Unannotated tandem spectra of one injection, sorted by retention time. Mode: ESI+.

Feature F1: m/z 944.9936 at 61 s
| mz | I(rel) |
| :--- | :--- |
| 135.0043 | 63 |
| 214.0719 | 46 |
| 519.2207 | 70 |
| 621.0629 | 54 |
| 634.8866 | 57 |
| 702.2464 | 53 |
| 753.9905 | 50 |
| 811.0984 | 53 |
| 826.8337 | 55 |
| 944.9938 | 100 |

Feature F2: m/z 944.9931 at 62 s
| mz | I(rel) |
| :--- | :--- |
| 134.9968 | 73 |
| 175.0342 | 53 |
| 245.1031 | 46 |
| 301.1456 | 47 |
| 493.0466 | 43 |
| 566.9346 | 46 |
| 701.3932 | 51 |
| 744.4581 | 65 |
| 923.2241 | 55 |
| 944.9873 | 100 |

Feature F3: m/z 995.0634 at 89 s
| mz | I(rel) |
| :--- | :--- |
| 233.1431 | 11 |
| 267.1162 | 17 |
| 537.4104 | 12 |
| 597.9777 | 12 |
| 657.8158 | 12 |
| 784.8470 | 13 |
| 922.0050 | 100 |
| 922.1074 | 19 |
| 923.0124 | 24 |
| 924.0106 | 12 |

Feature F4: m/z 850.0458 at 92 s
| mz | I(rel) |
| :--- | :--- |
| 132.9857 | 17 |
| 237.0475 | 8 |
| 485.2953 | 10 |
| 510.9554 | 9 |
| 568.7916 | 9 |
| 580.4426 | 11 |
| 602.9755 | 9 |
| 611.2435 | 9 |
| 807.9999 | 100 |
| 809.0009 | 26 |

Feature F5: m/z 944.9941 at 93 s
| mz | I(rel) |
| :--- | :--- |
| 216.9991 | 23 |
| 308.0914 | 24 |
| 484.2490 | 25 |
| 632.9344 | 23 |
| 644.1564 | 30 |
| 671.5298 | 29 |
| 695.7238 | 20 |
| 721.2693 | 24 |
| 757.4775 | 22 |
| 944.9940 | 100 |

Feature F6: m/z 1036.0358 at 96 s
| mz | I(rel) |
| :--- | :--- |
| 92.9554 | 16 |
| 115.0359 | 35 |
| 116.0437 | 17 |
| 124.0292 | 16 |
| 134.9990 | 17 |
| 526.5070 | 32 |
| 527.5109 | 15 |
| 922.0085 | 23 |
| 943.9893 | 100 |
| 944.9887 | 18 |

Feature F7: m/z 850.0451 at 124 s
| mz | I(rel) |
| :--- | :--- |
| 215.0765 | 8 |
| 275.8612 | 8 |
| 279.1363 | 11 |
| 399.2192 | 11 |
| 525.1532 | 9 |
| 611.1153 | 8 |
| 675.9844 | 8 |
| 760.4402 | 8 |
| 807.9995 | 100 |
| 809.0023 | 18 |

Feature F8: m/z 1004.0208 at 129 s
| mz | I(rel) |
| :--- | :--- |
| 132.9902 | 10 |
| 398.9335 | 11 |
| 504.1213 | 10 |
| 630.8589 | 9 |
| 663.1594 | 9 |
| 697.2665 | 9 |
| 764.0629 | 9 |
| 943.3741 | 9 |
| 943.9900 | 100 |
| 945.0020 | 27 |

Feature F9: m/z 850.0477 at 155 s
| mz | I(rel) |
| :--- | :--- |
| 221.0946 | 12 |
| 377.1745 | 12 |
| 382.9061 | 11 |
| 484.1662 | 11 |
| 582.0673 | 10 |
| 592.1342 | 10 |
| 666.4194 | 11 |
| 798.3203 | 10 |
| 807.9965 | 100 |
| 808.9984 | 19 |

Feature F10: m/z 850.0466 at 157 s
| mz | I(rel) |
| :--- | :--- |
| 257.0021 | 13 |
| 352.0791 | 18 |
| 353.9766 | 15 |
| 355.2419 | 13 |
| 505.8857 | 16 |
| 507.8236 | 13 |
| 807.9995 | 100 |
| 808.1308 | 14 |
| 809.0006 | 36 |
| 809.0468 | 14 |

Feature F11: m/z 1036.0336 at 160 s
| mz | I(rel) |
| :--- | :--- |
| 115.0346 | 24 |
| 176.0684 | 14 |
| 499.5254 | 13 |
| 526.5030 | 19 |
| 526.5482 | 13 |
| 680.8863 | 13 |
| 797.8987 | 13 |
| 922.9943 | 14 |
| 943.9902 | 100 |
| 944.9855 | 22 |

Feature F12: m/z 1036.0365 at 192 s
| mz | I(rel) |
| :--- | :--- |
| 115.0365 | 30 |
| 188.0730 | 19 |
| 430.9295 | 16 |
| 510.5195 | 17 |
| 526.5068 | 25 |
| 922.0137 | 18 |
| 924.0273 | 13 |
| 943.9940 | 100 |
| 944.0944 | 18 |
| 944.9836 | 70 |

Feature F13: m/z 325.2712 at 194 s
| mz | I(rel) |
| :--- | :--- |
| 182.0597 | 20 |
| 182.0909 | 17 |
| 194.0963 | 16 |
| 210.0549 | 31 |
| 210.0940 | 22 |
| 212.1095 | 23 |
| 238.0849 | 100 |
| 282.0786 | 18 |
| 310.1089 | 17 |
| 323.2745 | 15 |

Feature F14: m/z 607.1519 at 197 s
| mz | I(rel) |
| :--- | :--- |
| 209.0869 | 14 |
| 301.0718 | 100 |
| 302.0797 | 19 |
| 319.0920 | 14 |
| 325.2659 | 20 |
| 329.2531 | 14 |
| 354.0615 | 15 |
| 357.2417 | 15 |
| 445.0660 | 16 |
| 485.2076 | 13 |

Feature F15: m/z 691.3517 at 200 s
| mz | I(rel) |
| :--- | :--- |
| 301.0747 | 100 |
| 302.0766 | 30 |
| 302.9213 | 14 |
| 326.0003 | 15 |
| 342.0469 | 15 |
| 353.0459 | 16 |
| 413.2605 | 66 |
| 415.2815 | 19 |
| 465.0853 | 18 |
| 503.8668 | 14 |

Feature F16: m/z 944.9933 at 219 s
| mz | I(rel) |
| :--- | :--- |
| 110.8607 | 53 |
| 237.0475 | 53 |
| 288.0140 | 45 |
| 324.1868 | 76 |
| 421.2825 | 49 |
| 549.6220 | 48 |
| 565.5629 | 42 |
| 772.9576 | 44 |
| 818.3331 | 43 |
| 944.9875 | 100 |

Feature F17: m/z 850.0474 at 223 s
| mz | I(rel) |
| :--- | :--- |
| 307.0041 | 13 |
| 328.9789 | 16 |
| 442.0808 | 11 |
| 453.9081 | 12 |
| 483.0949 | 11 |
| 542.0098 | 11 |
| 573.2234 | 11 |
| 635.9538 | 11 |
| 808.0011 | 100 |
| 830.9486 | 11 |

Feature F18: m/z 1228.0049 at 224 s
| mz | I(rel) |
| :--- | :--- |
| 287.0161 | 12 |
| 307.0036 | 100 |
| 308.0036 | 41 |
| 308.0775 | 12 |
| 308.9978 | 40 |
| 311.1732 | 12 |
| 325.0119 | 17 |
| 328.9789 | 17 |
| 943.9908 | 18 |
| 1134.7740 | 12 |

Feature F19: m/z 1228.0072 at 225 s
| mz | I(rel) |
| :--- | :--- |
| 175.0306 | 9 |
| 181.9754 | 10 |
| 287.0194 | 10 |
| 307.0013 | 100 |
| 308.0069 | 29 |
| 308.9991 | 41 |
| 328.9766 | 10 |
| 872.0498 | 9 |
| 943.9935 | 21 |
| 972.8653 | 10 |

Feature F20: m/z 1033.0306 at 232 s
| mz | I(rel) |
| :--- | :--- |
| 115.0348 | 25 |
| 116.0865 | 12 |
| 263.1347 | 12 |
| 526.4979 | 11 |
| 527.4928 | 10 |
| 543.9507 | 11 |
| 572.5096 | 11 |
| 705.8488 | 10 |
| 943.9881 | 100 |
| 944.9907 | 26 |

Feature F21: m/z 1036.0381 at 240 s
| mz | I(rel) |
| :--- | :--- |
| 115.0383 | 18 |
| 117.9207 | 14 |
| 183.1493 | 19 |
| 523.4825 | 14 |
| 526.5007 | 20 |
| 527.0133 | 30 |
| 556.9112 | 15 |
| 943.9850 | 100 |
| 944.1302 | 13 |
| 944.9926 | 64 |

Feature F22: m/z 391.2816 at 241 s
| mz | I(rel) |
| :--- | :--- |
| 131.0058 | 14 |
| 140.0059 | 15 |
| 149.0235 | 100 |
| 173.0427 | 13 |
| 186.0148 | 15 |
| 186.9786 | 13 |
| 188.0757 | 15 |
| 211.0604 | 15 |
| 249.0996 | 13 |
| 346.1953 | 13 |

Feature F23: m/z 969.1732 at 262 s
| mz | I(rel) |
| :--- | :--- |
| 311.0820 | 15 |
| 333.0577 | 46 |
| 334.0586 | 15 |
| 355.0435 | 36 |
| 356.0459 | 16 |
| 587.0026 | 10 |
| 659.1014 | 100 |
| 660.1025 | 36 |
| 661.1033 | 13 |
| 789.7545 | 11 |

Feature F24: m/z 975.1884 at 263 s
| mz | I(rel) |
| :--- | :--- |
| 311.0808 | 4 |
| 313.1892 | 2 |
| 332.1993 | 2 |
| 333.0610 | 21 |
| 353.9988 | 2 |
| 355.0432 | 100 |
| 356.0455 | 26 |
| 357.0435 | 8 |
| 665.1161 | 6 |
| 666.1193 | 3 |

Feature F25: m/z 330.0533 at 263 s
| mz | I(rel) |
| :--- | :--- |
| 83.0876 | 75 |
| 143.0400 | 95 |
| 156.0139 | 91 |
| 177.9859 | 92 |
| 186.9677 | 95 |
| 212.0435 | 92 |
| 230.0450 | 79 |
| 245.1060 | 80 |
| 251.1182 | 100 |
| 311.0764 | 84 |

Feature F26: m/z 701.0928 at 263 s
| mz | I(rel) |
| :--- | :--- |
| 112.0316 | 9 |
| 333.0601 | 58 |
| 334.0592 | 19 |
| 355.0422 | 100 |
| 356.0520 | 13 |
| 367.0393 | 11 |
| 385.0443 | 11 |
| 478.0048 | 9 |
| 489.0420 | 9 |
| 607.9398 | 10 |

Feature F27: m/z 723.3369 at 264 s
| mz | I(rel) |
| :--- | :--- |
| 120.0871 | 15 |
| 221.0420 | 18 |
| 291.1531 | 16 |
| 332.7141 | 16 |
| 333.0624 | 100 |
| 334.0699 | 18 |
| 335.0587 | 15 |
| 367.0547 | 15 |
| 385.0460 | 18 |
| 413.2675 | 17 |

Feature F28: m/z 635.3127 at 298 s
| mz | I(rel) |
| :--- | :--- |
| 212.9044 | 6 |
| 233.1287 | 17 |
| 278.1886 | 100 |
| 279.1902 | 15 |
| 284.0938 | 6 |
| 312.1207 | 14 |
| 313.1262 | 10 |
| 396.9509 | 7 |
| 483.0602 | 7 |
| 545.0876 | 9 |

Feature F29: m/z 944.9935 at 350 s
| mz | I(rel) |
| :--- | :--- |
| 162.0518 | 47 |
| 225.9270 | 46 |
| 315.1733 | 53 |
| 321.2371 | 52 |
| 336.7806 | 40 |
| 426.3736 | 57 |
| 738.9902 | 40 |
| 891.0438 | 45 |
| 926.7551 | 50 |
| 944.9993 | 100 |

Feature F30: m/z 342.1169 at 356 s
| mz | I(rel) |
| :--- | :--- |
| 212.1031 | 20 |
| 258.0750 | 13 |
| 268.0969 | 100 |
| 269.0964 | 12 |
| 314.0858 | 37 |
| 316.0850 | 15 |
| 328.0983 | 24 |
| 333.1101 | 16 |
| 334.0934 | 17 |
| 342.1142 | 24 |

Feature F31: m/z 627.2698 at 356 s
| mz | I(rel) |
| :--- | :--- |
| 242.1430 | 11 |
| 268.0962 | 100 |
| 269.0984 | 25 |
| 296.3269 | 18 |
| 313.1309 | 33 |
| 314.1363 | 36 |
| 315.1786 | 18 |
| 336.1174 | 65 |
| 337.1213 | 22 |
| 342.1132 | 16 |

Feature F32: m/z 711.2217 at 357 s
| mz | I(rel) |
| :--- | :--- |
| 268.0958 | 9 |
| 314.1355 | 8 |
| 336.1206 | 9 |
| 398.0899 | 72 |
| 399.0949 | 20 |
| 400.0966 | 7 |
| 416.1002 | 100 |
| 417.1027 | 20 |
| 418.1042 | 4 |
| 711.2231 | 4 |

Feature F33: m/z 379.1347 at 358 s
| mz | I(rel) |
| :--- | :--- |
| 268.0958 | 16 |
| 276.0912 | 7 |
| 314.0862 | 18 |
| 319.0978 | 16 |
| 328.1005 | 22 |
| 333.1088 | 32 |
| 336.1199 | 100 |
| 337.1208 | 17 |
| 342.1158 | 44 |
| 360.0715 | 8 |

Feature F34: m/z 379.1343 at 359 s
| mz | I(rel) |
| :--- | :--- |
| 268.0940 | 27 |
| 314.0857 | 10 |
| 315.0801 | 13 |
| 319.0960 | 15 |
| 328.0995 | 44 |
| 333.1123 | 24 |
| 336.1193 | 100 |
| 336.1641 | 12 |
| 337.1233 | 16 |
| 342.1165 | 45 |

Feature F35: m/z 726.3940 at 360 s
| mz | I(rel) |
| :--- | :--- |
| 134.0262 | 8 |
| 213.0668 | 8 |
| 215.0503 | 8 |
| 247.9841 | 8 |
| 336.1199 | 100 |
| 337.1244 | 24 |
| 338.1269 | 11 |
| 339.1523 | 8 |
| 381.2546 | 10 |
| 611.1107 | 9 |

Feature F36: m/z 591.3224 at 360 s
| mz | I(rel) |
| :--- | :--- |
| 147.1394 | 15 |
| 178.0736 | 12 |
| 233.1292 | 25 |
| 241.0245 | 14 |
| 277.0215 | 16 |
| 278.1903 | 57 |
| 279.1953 | 36 |
| 336.1188 | 100 |
| 337.1229 | 17 |
| 345.2346 | 13 |

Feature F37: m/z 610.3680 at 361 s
| mz | I(rel) |
| :--- | :--- |
| 149.0142 | 7 |
| 154.8382 | 7 |
| 196.0928 | 8 |
| 303.0287 | 7 |
| 336.1195 | 100 |
| 336.1752 | 8 |
| 337.1226 | 34 |
| 338.1280 | 14 |
| 342.1131 | 7 |
| 384.0272 | 8 |

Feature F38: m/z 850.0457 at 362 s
| mz | I(rel) |
| :--- | :--- |
| 176.0658 | 15 |
| 187.0250 | 14 |
| 336.1212 | 25 |
| 356.8887 | 14 |
| 373.0932 | 16 |
| 468.5731 | 14 |
| 483.2349 | 16 |
| 807.9963 | 100 |
| 808.9954 | 29 |
| 809.0447 | 14 |

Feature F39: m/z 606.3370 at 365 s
| mz | I(rel) |
| :--- | :--- |
| 131.0021 | 13 |
| 234.2156 | 12 |
| 245.8163 | 18 |
| 267.9940 | 14 |
| 334.1044 | 16 |
| 335.1080 | 14 |
| 336.1213 | 100 |
| 337.1234 | 22 |
| 405.0074 | 18 |
| 445.1960 | 12 |

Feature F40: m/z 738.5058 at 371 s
| mz | I(rel) |
| :--- | :--- |
| 130.9987 | 43 |
| 206.9596 | 26 |
| 243.0999 | 28 |
| 293.1784 | 26 |
| 308.1998 | 29 |
| 437.2126 | 26 |
| 564.9769 | 30 |
| 633.0048 | 25 |
| 671.9952 | 27 |
| 738.5057 | 100 |

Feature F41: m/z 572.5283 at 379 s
| mz | I(rel) |
| :--- | :--- |
| 112.9883 | 16 |
| 130.9999 | 26 |
| 151.0058 | 33 |
| 162.0012 | 14 |
| 241.0894 | 14 |
| 290.0881 | 20 |
| 294.0709 | 19 |
| 317.1067 | 17 |
| 526.5059 | 100 |
| 527.0049 | 39 |

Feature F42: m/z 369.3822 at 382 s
| mz | I(rel) |
| :--- | :--- |
| 101.0556 | 15 |
| 120.0894 | 19 |
| 178.1691 | 12 |
| 202.1660 | 11 |
| 209.7832 | 15 |
| 211.0694 | 15 |
| 303.1983 | 17 |
| 311.2751 | 15 |
| 324.3253 | 100 |
| 331.2112 | 15 |

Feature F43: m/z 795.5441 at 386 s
| mz | I(rel) |
| :--- | :--- |
| 118.0871 | 10 |
| 181.0999 | 10 |
| 229.0061 | 11 |
| 234.1731 | 11 |
| 276.1817 | 10 |
| 416.8671 | 9 |
| 456.5338 | 10 |
| 514.9897 | 9 |
| 568.9719 | 10 |
| 795.5438 | 100 |

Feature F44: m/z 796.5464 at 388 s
| mz | I(rel) |
| :--- | :--- |
| 138.0046 | 41 |
| 153.1140 | 38 |
| 177.1358 | 33 |
| 214.1797 | 36 |
| 260.1253 | 34 |
| 342.8639 | 36 |
| 521.2842 | 39 |
| 573.9905 | 33 |
| 702.8582 | 38 |
| 796.5387 | 100 |

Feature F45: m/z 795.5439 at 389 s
| mz | I(rel) |
| :--- | :--- |
| 117.0882 | 10 |
| 151.0083 | 9 |
| 175.1307 | 8 |
| 292.2058 | 7 |
| 437.1379 | 7 |
| 456.8865 | 8 |
| 470.2357 | 7 |
| 524.9168 | 7 |
| 792.9488 | 7 |
| 795.5456 | 100 |

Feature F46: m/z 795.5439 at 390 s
| mz | I(rel) |
| :--- | :--- |
| 109.9021 | 10 |
| 131.0010 | 12 |
| 143.1139 | 11 |
| 159.1322 | 13 |
| 233.1704 | 10 |
| 488.8931 | 11 |
| 534.7501 | 11 |
| 652.4833 | 13 |
| 793.4918 | 11 |
| 795.5395 | 100 |

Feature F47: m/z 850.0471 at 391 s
| mz | I(rel) |
| :--- | :--- |
| 86.0988 | 15 |
| 151.0083 | 14 |
| 186.9543 | 16 |
| 528.1052 | 15 |
| 579.1741 | 16 |
| 661.9418 | 16 |
| 808.0036 | 100 |
| 808.1630 | 16 |
| 808.9938 | 18 |
| 809.1353 | 15 |

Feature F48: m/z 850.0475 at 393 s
| mz | I(rel) |
| :--- | :--- |
| 248.1095 | 19 |
| 287.1039 | 14 |
| 337.2113 | 13 |
| 441.9934 | 17 |
| 534.5387 | 19 |
| 636.9778 | 17 |
| 739.9958 | 15 |
| 807.9935 | 100 |
| 809.0031 | 39 |
| 810.0264 | 14 |

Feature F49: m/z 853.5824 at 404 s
| mz | I(rel) |
| :--- | :--- |
| 151.0047 | 12 |
| 175.1306 | 13 |
| 299.1684 | 11 |
| 481.9988 | 11 |
| 562.1074 | 11 |
| 691.3787 | 11 |
| 773.0070 | 10 |
| 808.0005 | 63 |
| 809.0043 | 20 |
| 853.5847 | 100 |

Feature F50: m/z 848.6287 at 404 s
| mz | I(rel) |
| :--- | :--- |
| 115.0756 | 15 |
| 117.0899 | 26 |
| 175.1311 | 37 |
| 175.1569 | 17 |
| 233.1741 | 21 |
| 291.2168 | 32 |
| 597.1270 | 16 |
| 807.9976 | 100 |
| 809.0048 | 24 |
| 848.6343 | 19 |

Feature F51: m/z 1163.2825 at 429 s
| mz | I(rel) |
| :--- | :--- |
| 205.9370 | 11 |
| 242.2830 | 100 |
| 243.2873 | 35 |
| 311.2610 | 11 |
| 334.2172 | 15 |
| 491.0007 | 11 |
| 514.8724 | 13 |
| 816.2531 | 13 |
| 909.0964 | 11 |
| 921.9910 | 18 |

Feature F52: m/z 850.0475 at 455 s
| mz | I(rel) |
| :--- | :--- |
| 214.1563 | 14 |
| 274.9824 | 17 |
| 578.5331 | 21 |
| 763.6728 | 18 |
| 807.9995 | 100 |
| 809.0023 | 37 |
| 809.9891 | 14 |
| 813.0755 | 16 |
| 847.0308 | 15 |
| 847.1292 | 14 |

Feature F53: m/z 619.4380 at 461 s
| mz | I(rel) |
| :--- | :--- |
| 176.0611 | 9 |
| 222.8775 | 10 |
| 270.0546 | 10 |
| 289.9705 | 17 |
| 295.1899 | 9 |
| 337.1562 | 12 |
| 429.2392 | 9 |
| 505.0186 | 10 |
| 533.9960 | 12 |
| 619.4375 | 100 |

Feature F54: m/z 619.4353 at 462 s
| mz | I(rel) |
| :--- | :--- |
| 130.1196 | 12 |
| 152.0114 | 13 |
| 175.0254 | 15 |
| 242.2914 | 10 |
| 269.0265 | 12 |
| 317.1879 | 10 |
| 529.2292 | 11 |
| 551.2494 | 10 |
| 569.2560 | 11 |
| 619.4371 | 100 |

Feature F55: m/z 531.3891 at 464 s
| mz | I(rel) |
| :--- | :--- |
| 120.9950 | 13 |
| 175.0358 | 13 |
| 190.0381 | 10 |
| 247.0612 | 12 |
| 285.1700 | 13 |
| 376.9038 | 11 |
| 387.2474 | 12 |
| 461.9563 | 11 |
| 487.4650 | 11 |
| 531.3903 | 100 |

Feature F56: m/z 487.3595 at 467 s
| mz | I(rel) |
| :--- | :--- |
| 81.8851 | 12 |
| 95.0097 | 13 |
| 142.9450 | 10 |
| 163.0528 | 11 |
| 176.0657 | 9 |
| 243.1772 | 10 |
| 270.1395 | 10 |
| 354.9720 | 13 |
| 485.3651 | 10 |
| 487.3603 | 100 |

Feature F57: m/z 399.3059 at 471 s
| mz | I(rel) |
| :--- | :--- |
| 83.8831 | 11 |
| 88.0726 | 10 |
| 131.0009 | 8 |
| 149.0068 | 14 |
| 231.0592 | 12 |
| 257.9366 | 9 |
| 286.1780 | 8 |
| 343.1248 | 10 |
| 380.3040 | 10 |
| 399.3073 | 100 |

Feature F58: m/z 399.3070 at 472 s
| mz | I(rel) |
| :--- | :--- |
| 106.0415 | 14 |
| 157.0200 | 11 |
| 217.0751 | 13 |
| 218.1132 | 14 |
| 234.1546 | 11 |
| 257.2410 | 11 |
| 258.2271 | 12 |
| 311.2993 | 11 |
| 339.2143 | 11 |
| 399.3068 | 100 |

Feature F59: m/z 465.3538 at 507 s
| mz | I(rel) |
| :--- | :--- |
| 138.9120 | 7 |
| 181.9729 | 7 |
| 206.1309 | 8 |
| 275.7390 | 7 |
| 333.2509 | 8 |
| 343.0549 | 6 |
| 353.2364 | 12 |
| 371.7234 | 6 |
| 394.4355 | 7 |
| 465.3538 | 100 |

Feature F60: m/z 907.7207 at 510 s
| mz | I(rel) |
| :--- | :--- |
| 117.0932 | 8 |
| 247.1644 | 9 |
| 465.3546 | 100 |
| 465.9034 | 9 |
| 466.3560 | 34 |
| 467.3596 | 14 |
| 577.5107 | 12 |
| 578.5147 | 10 |
| 607.5562 | 8 |
| 684.8496 | 10 |

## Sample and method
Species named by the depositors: Homo sapiens
Acquired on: maXis
Preparation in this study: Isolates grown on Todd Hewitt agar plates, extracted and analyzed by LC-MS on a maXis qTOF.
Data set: CF Strains Todd Hewitt Agar
